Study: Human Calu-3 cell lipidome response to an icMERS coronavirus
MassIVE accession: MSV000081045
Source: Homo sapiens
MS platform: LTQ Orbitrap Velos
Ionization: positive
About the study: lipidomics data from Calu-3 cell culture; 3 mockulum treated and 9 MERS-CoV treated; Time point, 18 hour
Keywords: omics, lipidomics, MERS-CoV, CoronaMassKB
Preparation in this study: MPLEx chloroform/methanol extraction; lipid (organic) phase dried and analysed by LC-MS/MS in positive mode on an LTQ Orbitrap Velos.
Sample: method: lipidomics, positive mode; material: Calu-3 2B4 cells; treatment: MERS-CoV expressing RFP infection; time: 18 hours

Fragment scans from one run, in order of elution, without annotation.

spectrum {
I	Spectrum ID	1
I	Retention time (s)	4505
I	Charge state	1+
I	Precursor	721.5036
         m/z (Th) RelativeIntensity
-----------------------------------
         703.6531              1000
         704.6582               703
         702.8525               628
         661.5929               479
         184.0058               431
         663.6552               262
         685.6861               252
         660.7875               202
         647.4381               161
         632.9365               144
         533.5412               140
         282.3062               123
         605.5164               122
         437.4272               117
         633.6990               107
         272.2545               105
         664.7757                97
         575.5670                91
}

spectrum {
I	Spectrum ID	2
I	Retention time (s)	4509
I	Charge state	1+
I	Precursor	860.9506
         m/z (Th) RelativeIntensity
-----------------------------------
         860.9516              1000
         300.3262               209
         356.3886               141
         184.0733                64
         296.3315                50
         842.9422                42
         352.3936                34
         282.3156                22
         328.3572                18
         338.3787                17
         185.0769                13
         272.2945                 6
}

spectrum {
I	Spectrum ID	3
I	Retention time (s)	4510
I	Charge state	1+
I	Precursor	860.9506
         m/z (Th) RelativeIntensity
-----------------------------------
         843.0689              1000
         300.3384               827
         844.0384               516
         296.3441               115
         328.3992                97
         352.4283                75
         282.2939                59
         604.6158                47
}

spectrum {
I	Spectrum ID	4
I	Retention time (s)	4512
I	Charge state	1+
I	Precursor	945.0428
         m/z (Th) RelativeIntensity
-----------------------------------
         928.0480              1000
         927.1512               526
         926.2985               151
         885.0632               118
         887.1387               101
         885.9985                76
         884.2901                66
         782.6050                55
         813.3801                48
         253.1514                41
         370.4315                40
         859.6338                38
         645.7889                36
         909.9230                34
         900.9831                33
         899.4648                31
         883.0599                31
         928.7250                30
}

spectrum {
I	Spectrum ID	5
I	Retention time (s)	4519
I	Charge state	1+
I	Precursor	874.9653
         m/z (Th) RelativeIntensity
-----------------------------------
         858.0074              1000
         856.8951               751
         575.6089               528
         603.5718               258
         601.6644               252
         577.6678               203
         562.7764               112
         814.7677               102
         689.6935               100
         618.7108                96
         828.8772                85
         815.8226                84
         591.7250                80
         817.4519                79
         552.6475                77
         590.7439                59
         638.8776                50
         840.0392                49
}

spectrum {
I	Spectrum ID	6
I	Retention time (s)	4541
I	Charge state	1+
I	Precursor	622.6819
         m/z (Th) RelativeIntensity
-----------------------------------
         604.7605              1000
         605.7214               350
         562.4984                63
         566.3082                57
         563.4536                47
         564.4954                47
         567.4963                45
         586.6675                34
         587.6703                31
         565.3965                27
         476.4516                25
         477.5006                20
         510.2884                19
         593.2627                19
         491.3832                17
         336.2918                16
         560.6696                16
         614.3843                16
}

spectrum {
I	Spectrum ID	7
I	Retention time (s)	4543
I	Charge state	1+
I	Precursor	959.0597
         m/z (Th) RelativeIntensity
-----------------------------------
         959.0596              1000
         111.1168               205
         659.5968               141
          97.1010               128
         905.6786               112
         352.1955               108
         206.7654               107
         468.3602               104
         736.6317               101
         648.3361               100
         333.8943               100
         406.1120                95
         867.0904                93
         489.9184                91
         120.8719                85
         599.2980                84
         124.8936                82
         395.3297                80
}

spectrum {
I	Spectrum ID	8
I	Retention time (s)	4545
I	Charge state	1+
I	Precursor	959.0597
         m/z (Th) RelativeIntensity
-----------------------------------
         942.0879              1000
         941.1646               568
         900.9837               399
         659.7658               252
         924.0199               172
         899.9216               167
         940.1488               108
         576.6454                93
         874.8527                92
         899.1080                88
         922.8914                84
         660.8619                83
         873.7873                64
         924.8588                61
         631.6891                60
         775.9816                56
         901.8201                53
         661.7278                53
}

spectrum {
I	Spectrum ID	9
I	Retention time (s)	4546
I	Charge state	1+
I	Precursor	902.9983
         m/z (Th) RelativeIntensity
-----------------------------------
         885.9811              1000
         603.6420               950
         884.9846               452
         590.8334               207
         843.8069               164
         844.9109               138
         842.7713                98
         646.7337                97
         666.8311                82
         709.0895                78
         605.6472                72
         601.6293                66
         647.8265                54
         577.6591                48
         591.8555                45
         629.6507                43
         866.8189                41
         579.5688                35
}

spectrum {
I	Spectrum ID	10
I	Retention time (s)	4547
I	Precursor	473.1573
         m/z (Th) RelativeIntensity
-----------------------------------
         417.2192              1000
         195.0361               946
         237.0830               747
         361.1574               285
         103.0754               112
         116.9678                71
         181.0835                37
         325.1675                34
         100.1122                30
         448.1290                26
         432.2986                25
         138.0718                25
         305.0954                25
         202.9713                24
         212.0515                24
         319.0760                23
         136.9701                22
         338.1429                22
}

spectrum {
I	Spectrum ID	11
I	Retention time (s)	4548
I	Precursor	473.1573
         m/z (Th) RelativeIntensity
-----------------------------------
         237.0094              1000
         417.2350               580
         455.3262               307
         415.1742                96
         454.3911                83
         456.2279                80
         195.0145                76
         413.2095                76
         399.2776                33
         437.3834                26
         385.2633                23
         361.1453                22
         416.2407                21
         414.3854                21
         315.0112                20
         343.2506                19
         371.2102                16
         412.4904                16
}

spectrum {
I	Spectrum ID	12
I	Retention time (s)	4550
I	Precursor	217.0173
         m/z (Th) RelativeIntensity
-----------------------------------
         156.9805              1000
         199.2018               329
         173.1811               220
          59.0357               146
         155.1065               111
         198.2115                88
         175.1818                81
         174.1076                81
         189.2047                67
         157.9744                59
         147.1417                57
         171.1855                50
         115.0923                40
         200.1304                35
         176.1266                34
         159.1225                30
         129.1177                25
         107.0804                23
}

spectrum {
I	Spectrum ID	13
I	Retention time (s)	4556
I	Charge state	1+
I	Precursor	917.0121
         m/z (Th) RelativeIntensity
-----------------------------------
         917.0127              1000
         899.9557               504
         898.8845               374
         859.3217               168
         857.7595               111
         856.7607                83
         617.7907                68
         858.7151                66
         832.7025                62
         356.4280                58
         881.0375                50
         694.4830                39
         815.9215                37
         900.7516                36
         592.8484                36
         887.9036                35
         831.7772                35
         603.4924                35
}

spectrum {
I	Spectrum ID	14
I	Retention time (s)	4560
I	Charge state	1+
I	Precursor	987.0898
         m/z (Th) RelativeIntensity
-----------------------------------
         970.0900              1000
         968.9880               740
         926.8582               336
         687.7222               178
         702.9805               100
         924.9753                96
         955.1961                93
         951.8420                87
         929.3857                81
         281.2919                75
         927.8143                68
         603.7358                64
         924.0134                61
         451.3516                57
         950.8444                54
         942.9654                53
         566.7103                52
         957.2224                52
}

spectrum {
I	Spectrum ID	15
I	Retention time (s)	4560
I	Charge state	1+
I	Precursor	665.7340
         m/z (Th) RelativeIntensity
-----------------------------------
         665.7361              1000
         352.3939               251
         646.7236               107
         338.3783               102
         282.3159                95
         577.6475                66
         353.3970                65
         647.7269                58
         339.3818                54
         576.6441                41
         283.3189                39
         356.3890                27
         595.6576                 9
         357.3931                 9
}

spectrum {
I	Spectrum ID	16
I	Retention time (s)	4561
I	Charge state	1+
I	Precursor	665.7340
         m/z (Th) RelativeIntensity
-----------------------------------
         609.4583              1000
         647.7888               913
         646.8229               904
         577.7151               838
         352.4244               410
         338.3902               388
         339.3638               357
         608.4298               318
         353.4074               271
         648.7513               270
         282.2934               262
         553.3897               211
         576.7269               209
         511.6980               151
         283.3006               150
         552.4000                99
         595.7435                78
         607.2542                71
}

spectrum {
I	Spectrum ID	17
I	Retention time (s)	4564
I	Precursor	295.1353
         m/z (Th) RelativeIntensity
-----------------------------------
         277.2115              1000
         237.1563               309
         235.1002               220
         276.2881               129
         278.2251               115
         249.3073               110
         179.0255               106
         253.2079                79
         123.1120                78
         207.1689                72
         221.1830                70
         267.2973                66
         195.1725                65
         177.1440                50
         111.1170                47
         219.2152                47
         109.0682                47
         181.0363                43
}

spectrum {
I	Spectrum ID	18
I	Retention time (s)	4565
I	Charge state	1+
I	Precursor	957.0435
         m/z (Th) RelativeIntensity
-----------------------------------
         957.0341              1000
         940.0016               877
         939.1020               434
         921.9471               256
         897.8378               162
         896.7435               129
         576.5900               107
         938.3976               101
         899.4890               100
         871.9234                80
         895.9391                62
         914.8190                53
         894.8544                52
         575.5132                50
         898.7603                44
         700.8260                40
         947.3339                39
         913.8065                38
}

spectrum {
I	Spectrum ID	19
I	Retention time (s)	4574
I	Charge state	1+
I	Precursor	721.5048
         m/z (Th) RelativeIntensity
-----------------------------------
         356.3886              1000
         184.0732               508
         357.3925               259
         338.3782                86
         185.0771                55
         332.0712                24
         594.4036                23
         527.2141                20
         461.4678                20
         167.1128                19
          90.0070                18
          90.0032                16
         222.1874                16
}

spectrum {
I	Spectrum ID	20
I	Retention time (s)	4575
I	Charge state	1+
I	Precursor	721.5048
         m/z (Th) RelativeIntensity
-----------------------------------
         356.4072              1000
         357.4176               505
         703.7870                56
         702.8657                45
         661.7112                23
         704.7859                19
         184.1217                14
         663.6152                13
         647.7513                12
         660.8025                12
         662.7717                10
}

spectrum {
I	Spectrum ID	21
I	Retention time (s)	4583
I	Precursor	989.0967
         m/z (Th) RelativeIntensity
-----------------------------------
         972.0400              1000
         689.7411               861
         970.9388               799
         603.6166               248
         577.5769               220
         929.7789               216
         928.7790               186
         715.6900               182
         678.5390               171
         900.6971               157
         605.6758               154
         931.6462               152
         843.7584               132
         745.7654               130
         717.9467               121
         926.2589               113
         904.5608               111
         687.5571               107
}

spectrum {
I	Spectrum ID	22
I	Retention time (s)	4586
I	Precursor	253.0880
         m/z (Th) RelativeIntensity
-----------------------------------
         211.0101              1000
         235.2128               771
         193.0019               524
         195.0376               260
         196.1438               205
         236.2762               164
         217.2226               142
         168.9767               122
          59.0083                98
         138.0981                98
         234.2036                67
         179.2206                59
         151.1349                52
         225.2505                51
         137.0728                51
         139.1512                38
         155.1309                36
         178.2022                34
}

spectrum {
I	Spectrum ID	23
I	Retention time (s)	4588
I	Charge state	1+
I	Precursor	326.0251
         m/z (Th) RelativeIntensity
-----------------------------------
         266.9853              1000
         224.9790               673
         267.0078               459
         223.9947               409
         266.0055               239
         249.9741               231
          98.9839               221
         233.0364               166
         267.9934                78
         153.0699                75
         251.0479                63
         174.9919                59
         141.9958                45
         183.0228                45
         229.1027                33
         197.0774                30
         215.0256                30
         171.0798                29
}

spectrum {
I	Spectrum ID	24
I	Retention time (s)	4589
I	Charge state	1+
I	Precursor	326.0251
         m/z (Th) RelativeIntensity
-----------------------------------
         267.0544              1000
         309.2100               677
         250.9484               619
         308.2394               391
         285.2422               211
         310.3001               199
         269.1730               162
         239.1684               142
         291.2445               138
         253.2184               131
         266.0798               125
         197.0863               122
         133.0939                97
         183.1247                95
         137.0565                80
         284.1154                73
         123.0538                68
         177.1529                56
}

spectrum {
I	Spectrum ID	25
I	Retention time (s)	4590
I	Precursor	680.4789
         m/z (Th) RelativeIntensity
-----------------------------------
         662.6022              1000
         663.5132               462
         622.5712               353
         624.5324               297
         620.5015               268
         623.6934               171
         661.8619               170
         645.3422               145
         595.5167               132
         644.2738               119
         635.0294                88
         627.5812                73
         357.3553                68
         383.2977                63
         520.6371                56
         650.0255                55
         546.3013                52
         594.7398                52
}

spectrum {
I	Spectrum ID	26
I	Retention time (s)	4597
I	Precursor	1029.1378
         m/z (Th) RelativeIntensity
-----------------------------------
        1012.1940              1000
        1011.3227               995
         969.0856               421
         993.3395               265
         941.0691               149
         957.1426               126
         984.9301               107
         589.2815               104
         966.8694               101
         735.2222               100
         810.8415               100
         939.3707               100
         856.8587                99
         765.8246                99
         968.2788                97
         773.4211                97
         944.7604                96
         840.8208                95
}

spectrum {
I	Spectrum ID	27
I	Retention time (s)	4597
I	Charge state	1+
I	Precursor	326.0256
         m/z (Th) RelativeIntensity
-----------------------------------
         266.9893              1000
         224.9789               542
         266.0059               386
         223.9784               120
         222.9937                61
         265.0048                33
         248.9744                20
         139.9969                15
         267.1165                14
         233.1651                13
         109.1006                12
          91.0538                12
         207.9743                11
}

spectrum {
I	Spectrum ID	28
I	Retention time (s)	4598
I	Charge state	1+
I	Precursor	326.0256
         m/z (Th) RelativeIntensity
-----------------------------------
         308.2136              1000
         307.2026               892
         265.9927               719
         267.1273               350
         309.2445               339
         265.1933               304
         284.1897               217
         253.2085               141
         279.3410               129
         283.2217               122
         251.1721               120
         268.2042               120
         291.2659               110
         290.1818               103
         280.2240               102
         263.2316                98
         241.0284                83
         289.2759                79
}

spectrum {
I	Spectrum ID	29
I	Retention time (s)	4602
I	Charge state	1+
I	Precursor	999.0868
         m/z (Th) RelativeIntensity
-----------------------------------
         980.9627              1000
         981.8384               605
         939.6684               261
         963.8786               187
         941.5689               187
         938.6472               173
         937.3360               161
         955.0526               121
         925.7579               112
         913.8132               104
         982.5350                88
         914.5446                86
         912.0896                76
         841.7814                75
         955.9972                69
         915.2066                65
         901.0839                63
         768.6291                61
}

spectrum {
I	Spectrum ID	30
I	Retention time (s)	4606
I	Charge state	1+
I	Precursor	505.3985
         m/z (Th) RelativeIntensity
-----------------------------------
         487.4791              1000
         445.3019               203
         447.4373               179
         496.9867               178
         488.5020               118
         420.2089                82
         443.5016                59
         469.4816                59
         411.3387                55
         431.0523                45
         429.4206                39
         446.2913                36
         461.4040                34
         460.4066                30
         470.4562                29
         305.1249                27
         359.2939                27
         449.4980                25
}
